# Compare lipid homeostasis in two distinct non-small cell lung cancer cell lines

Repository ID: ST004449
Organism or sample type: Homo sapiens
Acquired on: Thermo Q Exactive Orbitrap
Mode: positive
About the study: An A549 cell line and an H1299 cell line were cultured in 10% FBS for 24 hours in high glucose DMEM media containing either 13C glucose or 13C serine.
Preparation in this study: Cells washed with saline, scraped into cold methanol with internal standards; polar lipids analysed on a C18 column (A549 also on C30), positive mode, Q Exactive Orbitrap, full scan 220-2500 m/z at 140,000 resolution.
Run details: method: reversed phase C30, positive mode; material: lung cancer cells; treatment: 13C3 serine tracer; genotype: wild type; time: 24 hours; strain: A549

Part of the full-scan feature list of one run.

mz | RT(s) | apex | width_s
664.4557 | 1027 | 2.1e5 | 10
384.2953 | 1027 | 1.7e5 | 4
714.6884 | 1028 | 2.8e5 | 9
362.2249 | 1028 | 2.2e5 | 9
948.6049 | 1029 | 4.4e5 | 8
799.5440 | 1029 | 3.8e5 | 12
846.6537 | 1029 | 2.6e5 | 7
246.9813 | 1029 | 2.3e5 | 18
670.6229 | 1029 | 6.7e5 | 16
740.5231 | 1029 | 4.0e5 | 8
814.7770 | 1029 | 2.3e5 | 9
300.2320 | 1029 | 2.1e5 | 6
1392.2229 | 1030 | 8.8e5 | 8
387.3450 | 1030 | 4.0e5 | 12
300.8899 | 1030 | 2.4e5 | 12
781.6916 | 1031 | 5.7e5 | 8
946.6072 | 1031 | 4.8e5 | 11
786.5570 | 1031 | 3.3e5 | 7
401.3523 | 1032 | 6.4e5 | 14
800.7228 | 1032 | 5.3e5 | 14
776.7429 | 1032 | 5.1e5 | 11
1350.2712 | 1032 | 3.7e5 | 5
680.5779 | 1032 | 3.6e5 | 8
797.7207 | 1033 | 7.3e5 | 14
799.7382 | 1033 | 5.8e5 | 25
772.6912 | 1033 | 5.1e5 | 12
830.5780 | 1033 | 3.7e5 | 19
800.5443 | 1033 | 3.5e5 | 14
493.4723 | 1033 | 2.6e5 | 12
739.5723 | 1034 | 5.9e5 | 20
848.5548 | 1034 | 4.6e5 | 19
403.3682 | 1034 | 5.4e5 | 14
786.7075 | 1034 | 3.5e5 | 24
820.5268 | 1034 | 3.4e5 | 8
761.7242 | 1034 | 3.3e5 | 16
775.7422 | 1035 | 9.2e5 | 14
773.6930 | 1035 | 3.0e5 | 24
864.6698 | 1036 | 4.7e5 | 9
287.2149 | 1036 | 2.3e5 | 26
803.4972 | 1037 | 7.6e5 | 13
723.7092 | 1037 | 5.4e5 | 18
709.5466 | 1038 | 5.8e5 | 9
419.3293 | 1039 | 2.1e5 | 6
367.3760 | 1039 | 1.9e5 | 20
556.4429 | 1039 | 1.7e5 | 12
609.5926 | 1040 | 8.0e5 | 13
829.5134 | 1040 | 2.3e5 | 9
876.5874 | 1040 | 3.7e5 | 15
382.3160 | 1040 | 3.0e5 | 14
813.7086 | 1040 | 2.2e5 | 16
690.6405 | 1040 | 2.2e5 | 32
805.4920 | 1041 | 5.1e5 | 11
822.5238 | 1041 | 3.7e5 | 13
596.3108 | 1041 | 2.4e5 | 6
767.6774 | 1041 | 1.8e5 | 8
709.6811 | 1042 | 7.6e5 | 45
363.2529 | 1042 | 2.2e5 | 8
804.6098 | 1043 | 9.3e5 | 8
385.3464 | 1043 | 8.0e5 | 8
711.6404 | 1043 | 8.0e5 | 13
914.5802 | 1043 | 2.4e5 | 15
756.6985 | 1044 | 7.8e5 | 30
700.5730 | 1044 | 4.7e5 | 7
680.6404 | 1044 | 3.1e5 | 26
722.5542 | 1044 | 2.5e5 | 5
830.5035 | 1044 | 2.5e5 | 5
712.6433 | 1045 | 4.6e5 | 16
283.2630 | 1045 | 4.4e5 | 17
399.3467 | 1045 | 1.7e5 | 14
729.5938 | 1046 | 3.0e5 | 7
691.6713 | 1046 | 3.0e5 | 21
822.6226 | 1046 | 2.9e5 | 5
577.4475 | 1046 | 2.1e5 | 13
810.5415 | 1047 | 4.4e5 | 9
818.5053 | 1047 | 3.0e5 | 12
816.5070 | 1048 | 4.3e5 | 11
865.6704 | 1048 | 3.3e5 | 9
739.7029 | 1048 | 2.6e5 | 23
844.6056 | 1048 | 2.3e5 | 9
875.5765 | 1048 | 2.0e5 | 10
763.5658 | 1048 | 1.9e5 | 7
756.5466 | 1049 | 5.1e5 | 11
808.5841 | 1049 | 4.4e5 | 9
1371.2448 | 1049 | 2.6e5 | 12
575.3206 | 1049 | 1.9e5 | 8
839.5123 | 1049 | 1.8e5 | 15
757.5500 | 1050 | 4.9e5 | 9
710.5570 | 1050 | 2.3e5 | 9
1001.8752 | 1051 | 3.7e5 | 13
916.5793 | 1051 | 1.7e5 | 9
1044.9260 | 1051 | 4.7e5 | 9
762.5632 | 1051 | 3.3e5 | 9
809.5874 | 1051 | 2.9e5 | 7
1021.8524 | 1051 | 2.8e5 | 9
1015.9209 | 1051 | 2.0e5 | 8
1072.3088 | 1052 | 5.5e5 | 7
948.6050 | 1052 | 2.8e5 | 13
1100.3378 | 1052 | 2.6e5 | 4
1073.3084 | 1053 | 7.6e5 | 6
407.2833 | 1053 | 7.3e5 | 33
710.6864 | 1053 | 3.4e5 | 24
946.6078 | 1053 | 3.4e5 | 20
1102.3392 | 1053 | 3.2e5 | 6
979.9016 | 1053 | 3.1e5 | 16
814.7764 | 1053 | 3.0e5 | 20
798.5632 | 1053 | 2.7e5 | 9
740.5769 | 1053 | 2.6e5 | 15
692.5138 | 1053 | 2.6e5 | 7
879.6072 | 1054 | 4.2e5 | 24
741.5252 | 1055 | 4.5e5 | 15
791.7337 | 1055 | 3.9e5 | 32
744.6629 | 1056 | 8.7e5 | 30
509.5040 | 1056 | 3.4e5 | 6
776.5784 | 1056 | 2.1e5 | 15
851.6216 | 1056 | 2.1e5 | 17
465.3767 | 1058 | 4.2e5 | 23
714.6883 | 1058 | 3.9e5 | 29
339.3448 | 1058 | 2.9e5 | 26
253.0777 | 1058 | 1.9e5 | 37
875.6793 | 1059 | 4.6e5 | 31
754.7381 | 1059 | 2.9e5 | 18
788.6109 | 1059 | 2.8e5 | 27
850.5540 | 1059 | 2.5e5 | 13
627.5352 | 1060 | 8.3e5 | 9
645.6287 | 1060 | 5.9e5 | 4
734.6672 | 1060 | 4.4e5 | 21
521.5048 | 1060 | 2.5e5 | 15
550.2469 | 1060 | 1.9e5 | 7
506.3478 | 1061 | 6.8e5 | 10
371.0540 | 1061 | 5.4e5 | 29
888.5687 | 1061 | 3.1e5 | 8
452.2770 | 1061 | 2.2e5 | 9
397.3460 | 1061 | 2.1e5 | 4
878.6048 | 1062 | 8.7e5 | 10
729.5810 | 1062 | 6.7e5 | 10
679.6355 | 1062 | 5.8e5 | 47
574.3158 | 1062 | 5.8e5 | 9
529.5316 | 1062 | 3.9e5 | 6
774.5649 | 1062 | 3.4e5 | 8
860.5588 | 1062 | 3.3e5 | 26
400.3208 | 1062 | 3.2e5 | 14
341.3047 | 1062 | 2.2e5 | 9
539.5234 | 1062 | 2.2e5 | 6
297.2422 | 1062 | 1.8e5 | 26
820.5618 | 1063 | 8.9e5 | 8
740.5231 | 1063 | 8.7e5 | 8
692.5146 | 1063 | 5.7e5 | 7
848.5555 | 1063 | 5.2e5 | 15
389.0645 | 1063 | 4.1e5 | 19
698.6485 | 1063 | 3.9e5 | 26
626.5552 | 1063 | 3.6e5 | 9
836.5567 | 1063 | 3.6e5 | 10
538.5194 | 1063 | 3.4e5 | 9
596.3114 | 1063 | 2.9e5 | 10
225.1961 | 1063 | 2.8e5 | 12
530.5382 | 1063 | 2.8e5 | 5
838.5636 | 1063 | 2.7e5 | 10
788.5157 | 1063 | 2.3e5 | 5
874.5725 | 1063 | 2.3e5 | 6
383.3306 | 1063 | 2.1e5 | 6
451.2883 | 1063 | 1.8e5 | 5
546.4863 | 1063 | 1.7e5 | 4
780.5509 | 1063 | 7.2e5 | 12
800.5783 | 1063 | 4.0e5 | 6
1042.9481 | 1063 | 3.9e5 | 21
465.4281 | 1063 | 3.3e5 | 6
837.5571 | 1063 | 3.1e5 | 9
329.1591 | 1063 | 3.0e5 | 26
771.5138 | 1063 | 2.8e5 | 4
427.3933 | 1063 | 2.3e5 | 3
420.2954 | 1063 | 2.2e5 | 21
418.3315 | 1063 | 2.2e5 | 13
420.3468 | 1063 | 2.0e5 | 12
651.5673 | 1064 | 5.5e5 | 8
784.5265 | 1064 | 3.3e5 | 7
861.5606 | 1064 | 3.2e5 | 7
361.2735 | 1064 | 2.8e5 | 8
812.5511 | 1064 | 2.7e5 | 10
680.5781 | 1064 | 2.6e5 | 29
738.5043 | 1064 | 2.3e5 | 6
506.4933 | 1064 | 2.2e5 | 6
367.3358 | 1064 | 2.1e5 | 10
498.4707 | 1064 | 2.1e5 | 27
438.2276 | 1064 | 2.1e5 | 10
500.2774 | 1064 | 2.0e5 | 3
718.5305 | 1065 | 8.9e5 | 8
862.5703 | 1065 | 6.5e5 | 8
829.6789 | 1065 | 5.3e5 | 4
466.2590 | 1065 | 4.1e5 | 15
484.2694 | 1065 | 3.1e5 | 9
737.5364 | 1065 | 2.7e5 | 6
752.4985 | 1065 | 2.6e5 | 4
835.5207 | 1065 | 2.5e5 | 3
876.5877 | 1065 | 2.4e5 | 8
786.5276 | 1065 | 1.9e5 | 5
797.5924 | 1065 | 1.8e5 | 3
763.6751 | 1066 | 8.2e5 | 19
625.5519 | 1066 | 7.7e5 | 8
496.3397 | 1066 | 6.4e5 | 8
541.3358 | 1066 | 5.9e5 | 9
1371.2463 | 1066 | 4.7e5 | 8
719.5960 | 1066 | 3.7e5 | 5
603.5352 | 1066 | 3.6e5 | 8
546.2852 | 1066 | 3.6e5 | 16
776.7145 | 1066 | 3.5e5 | 32
432.2743 | 1066 | 3.3e5 | 12
852.5042 | 1066 | 3.2e5 | 8
778.5151 | 1066 | 3.0e5 | 8
897.6560 | 1066 | 2.9e5 | 13
816.6094 | 1066 | 2.9e5 | 6
478.3159 | 1066 | 2.8e5 | 8
371.2043 | 1066 | 2.6e5 | 15
507.3507 | 1066 | 2.5e5 | 16
463.3896 | 1066 | 2.5e5 | 13
392.2640 | 1066 | 2.4e5 | 26
461.2894 | 1066 | 2.1e5 | 4
614.4849 | 1066 | 2.1e5 | 24
572.2316 | 1066 | 1.7e5 | 9
717.5883 | 1067 | 7.2e5 | 6
768.5465 | 1067 | 5.1e5 | 13
961.8909 | 1067 | 4.9e5 | 17
670.6285 | 1067 | 4.7e5 | 7
530.3247 | 1067 | 4.4e5 | 4
838.4904 | 1067 | 3.6e5 | 7
789.7218 | 1067 | 3.3e5 | 33
1043.9503 | 1067 | 2.9e5 | 3
449.4330 | 1067 | 2.8e5 | 6
362.2253 | 1067 | 2.5e5 | 17
517.2560 | 1067 | 2.1e5 | 25
381.2971 | 1067 | 1.9e5 | 7
427.2091 | 1067 | 1.9e5 | 9
574.3267 | 1068 | 9.1e5 | 10
858.5361 | 1068 | 5.8e5 | 11
910.5095 | 1068 | 4.4e5 | 4
660.6032 | 1068 | 3.9e5 | 32
504.3084 | 1068 | 3.7e5 | 11
450.2849 | 1068 | 3.6e5 | 9
840.4940 | 1068 | 3.6e5 | 5
725.6885 | 1068 | 3.1e5 | 11
649.6585 | 1068 | 2.7e5 | 20
217.0179 | 1068 | 2.2e5 | 23
954.5520 | 1069 | 5.1e5 | 9
967.8795 | 1069 | 4.0e5 | 9
279.0933 | 1069 | 2.6e5 | 7
701.4105 | 1070 | 9.1e5 | 8
329.0840 | 1070 | 8.7e5 | 7
495.2333 | 1070 | 8.5e5 | 2
440.2067 | 1070 | 6.6e5 | 7
307.1090 | 1070 | 3.3e5 | 5
705.6371 | 1071 | 8.1e5 | 10
1384.9737 | 1071 | 7.9e5 | 7
679.5754 | 1071 | 5.3e5 | 18
736.5076 | 1072 | 8.9e5 | 6
229.1011 | 1072 | 4.6e5 | 7
662.4470 | 1072 | 4.5e5 | 6
576.3251 | 1072 | 4.0e5 | 11
228.0931 | 1072 | 4.0e5 | 8
899.5308 | 1072 | 3.4e5 | 7
762.5268 | 1072 | 3.3e5 | 9
270.8802 | 1072 | 2.4e5 | 7
336.8537 | 1072 | 2.1e5 | 5
495.2412 | 1073 | 7.8e5 | 5
552.3315 | 1073 | 7.4e5 | 7
387.1354 | 1073 | 7.1e5 | 8
764.5362 | 1073 | 6.3e5 | 8
778.5532 | 1073 | 5.6e5 | 7
756.5131 | 1073 | 5.4e5 | 6
729.5915 | 1073 | 5.4e5 | 8
240.2682 | 1073 | 3.4e5 | 7
311.1040 | 1073 | 2.4e5 | 9
215.0253 | 1073 | 2.4e5 | 7
1385.9784 | 1074 | 6.8e5 | 5
908.5107 | 1074 | 4.1e5 | 14
859.4878 | 1075 | 6.3e5 | 9
910.5098 | 1075 | 4.0e5 | 8
852.5892 | 1076 | 4.3e5 | 7
802.6324 | 1076 | 3.4e5 | 6
671.6090 | 1077 | 5.6e5 | 8
999.8701 | 1077 | 3.6e5 | 10
734.6672 | 1077 | 3.3e5 | 19
962.8945 | 1077 | 2.9e5 | 5
852.5046 | 1078 | 6.9e5 | 9
819.6304 | 1078 | 4.6e5 | 8
711.7167 | 1079 | 8.7e5 | 14
860.5367 | 1079 | 3.6e5 | 6
397.4230 | 1079 | 3.0e5 | 17
724.7291 | 1079 | 2.5e5 | 10
800.5781 | 1079 | 3.2e5 | 9
339.2892 | 1079 | 2.1e5 | 10
759.6749 | 1080 | 4.9e5 | 8
772.6933 | 1080 | 2.8e5 | 9
844.6437 | 1080 | 1.9e5 | 6
778.5955 | 1080 | 1.8e5 | 7
895.6476 | 1081 | 7.5e5 | 14
466.2587 | 1081 | 3.3e5 | 6
704.5222 | 1081 | 2.6e5 | 9
715.6906 | 1081 | 2.6e5 | 11
812.7078 | 1081 | 1.8e5 | 9
692.5587 | 1082 | 7.9e5 | 11
1146.3269 | 1082 | 7.5e5 | 6
795.7084 | 1082 | 5.0e5 | 12
1175.3606 | 1082 | 3.8e5 | 5
750.6901 | 1082 | 2.7e5 | 14
646.6323 | 1082 | 2.2e5 | 10
876.6825 | 1082 | 1.9e5 | 6
744.5516 | 1082 | 1.8e5 | 8
788.4763 | 1083 | 6.1e5 | 7
978.6386 | 1083 | 4.1e5 | 10
756.6978 | 1083 | 3.6e5 | 18
608.5249 | 1083 | 2.4e5 | 11
609.5927 | 1083 | 1.7e5 | 8
1012.9390 | 1083 | 1.7e5 | 5
727.7121 | 1084 | 4.6e5 | 13
789.7211 | 1084 | 2.5e5 | 10
800.7228 | 1084 | 2.2e5 | 10
718.6728 | 1085 | 8.7e5 | 15
768.5517 | 1085 | 4.7e5 | 18
554.5511 | 1085 | 4.1e5 | 6
367.3760 | 1085 | 2.2e5 | 13
739.7029 | 1085 | 1.9e5 | 14
838.4911 | 1085 | 1.8e5 | 7
754.5391 | 1085 | 1.8e5 | 6
421.3465 | 1085 | 7.1e5 | 5
814.4922 | 1085 | 7.0e5 | 8
757.6953 | 1085 | 3.5e5 | 14
787.7477 | 1085 | 2.6e5 | 12
574.3165 | 1085 | 2.3e5 | 10
420.2954 | 1085 | 2.3e5 | 9
513.3041 | 1085 | 2.2e5 | 11
996.6211 | 1085 | 1.9e5 | 7
977.6400 | 1086 | 6.1e5 | 15
548.5038 | 1086 | 3.5e5 | 5
771.7127 | 1086 | 3.3e5 | 11
791.7339 | 1086 | 2.8e5 | 10
779.7225 | 1086 | 2.4e5 | 7
355.3356 | 1087 | 8.7e5 | 6
396.4198 | 1087 | 7.5e5 | 17
738.7450 | 1087 | 5.6e5 | 35
383.3305 | 1087 | 3.7e5 | 8
769.5548 | 1087 | 3.2e5 | 14
817.4937 | 1087 | 2.6e5 | 8
823.7404 | 1087 | 2.3e5 | 6
859.6837 | 1087 | 2.3e5 | 21
577.5172 | 1087 | 1.9e5 | 11
735.6368 | 1088 | 7.5e5 | 10
810.6011 | 1088 | 3.7e5 | 20
907.6846 | 1088 | 3.2e5 | 14
1008.8701 | 1089 | 9.0e5 | 9
786.7441 | 1089 | 4.5e5 | 11
934.5912 | 1089 | 4.4e5 | 13
780.6346 | 1089 | 3.3e5 | 17
1040.9314 | 1089 | 2.1e5 | 9
828.6107 | 1089 | 1.8e5 | 6
272.2004 | 1089 | 1.7e5 | 8
770.7131 | 1090 | 3.8e5 | 12
614.4843 | 1090 | 2.6e5 | 20
1177.9047 | 1091 | 7.9e5 | 12
932.5915 | 1091 | 5.5e5 | 14
1071.9756 | 1091 | 3.4e5 | 11
672.5257 | 1091 | 2.8e5 | 18
712.2337 | 1091 | 2.5e5 | 6
1023.9828 | 1091 | 2.3e5 | 6
947.8499 | 1091 | 2.3e5 | 5
404.2353 | 1091 | 2.1e5 | 14
1093.9587 | 1091 | 7.2e5 | 9
660.6038 | 1091 | 2.7e5 | 18
1073.9875 | 1091 | 2.6e5 | 8
677.4695 | 1091 | 2.5e5 | 4
740.5768 | 1091 | 2.3e5 | 39
286.2162 | 1091 | 1.9e5 | 3
1041.9297 | 1092 | 8.6e5 | 11
540.5262 | 1092 | 6.8e5 | 7
846.6531 | 1092 | 3.0e5 | 18
739.7482 | 1092 | 2.9e5 | 25
560.5015 | 1092 | 2.9e5 | 5
1026.9176 | 1093 | 7.1e5 | 10
1007.9440 | 1093 | 3.3e5 | 5
1022.9751 | 1093 | 2.9e5 | 14
556.4421 | 1093 | 2.1e5 | 40
1058.9700 | 1094 | 3.6e5 | 9
962.8927 | 1094 | 2.4e5 | 7
645.6261 | 1095 | 5.5e5 | 7
536.5039 | 1095 | 2.5e5 | 13
651.6403 | 1095 | 1.9e5 | 4
718.5743 | 1096 | 8.8e5 | 16
732.6118 | 1096 | 7.8e5 | 9
902.6013 | 1096 | 6.1e5 | 9
426.3726 | 1096 | 4.8e5 | 11
726.5434 | 1096 | 4.4e5 | 6
812.5936 | 1096 | 2.7e5 | 12
326.2619 | 1096 | 1.8e5 | 9
384.2954 | 1096 | 1.8e5 | 25
738.5835 | 1097 | 2.6e5 | 8
860.5566 | 1097 | 2.2e5 | 13
841.5323 | 1097 | 1.8e5 | 13
733.6134 | 1098 | 7.2e5 | 9
798.5405 | 1099 | 5.1e5 | 10
955.6182 | 1099 | 3.2e5 | 11
907.8435 | 1099 | 2.5e5 | 6
913.5694 | 1099 | 2.2e5 | 8
